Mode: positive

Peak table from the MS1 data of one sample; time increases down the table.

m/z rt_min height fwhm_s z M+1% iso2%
236.948 6.07 1.0e1 5 - - -
112.519 6.09 3.0e0 3 - - -
126.960 6.10 5.1e0 4 - - -
241.891 6.11 9.1e0 3 - - -
110.021 6.11 2.4e1 6 - - -
117.963 6.11 8.2e0 8 - - -
129.959 6.11 4.1e0 3 - - -
141.963 6.12 3.9e1 21 - - -
690.229 6.12 2.6e1 6 - - -
158.005 6.12 1.9e1 9 - - -
139.025 6.13 4.1e0 4 - - -
102.037 6.14 5.4e0 5 - - -
169.977 6.16 1.5e1 6 - - -
156.974 6.17 1.2e1 3 - - -
159.964 6.18 1.1e1 4 - - -
1209.560 6.18 3.0e0 5 - - -
112.019 6.19 2.6e1 29 - - -
114.971 6.19 1.1e1 7 - - -
171.993 6.20 1.0e1 7 - - -
117.936 6.20 9.0e0 8 - - -
111.521 6.21 1.2e1 6 - - -
112.959 6.21 1.1e1 8 - - -
303.892 6.22 7.1e0 2 - - -
143.045 6.22 4.1e0 6 - - -
101.510 6.22 3.0e0 4 - - -
139.990 6.23 1.3e1 3 - - -
241.889 6.24 1.1e1 4 - - -
130.011 6.24 1.0e1 3 - - -
236.950 6.24 6.1e0 3 - - -
185.923 6.24 2.0e0 4 - - -
158.008 6.25 1.4e1 4 - - -
111.987 6.26 2.9e1 6 - - -
792.435 6.26 2.0e0 3 - - -
689.212 6.27 3.2e1 3 - - -
143.964 6.27 9.2e0 3 - - -
154.999 6.27 8.1e0 5 - - -
119.050 6.27 3.0e0 4 - - -
208.950 6.28 5.2e0 4 - - -
527.157 6.28 3.0e0 4 - - -
287.043 6.29 9.7e0 4 - - -
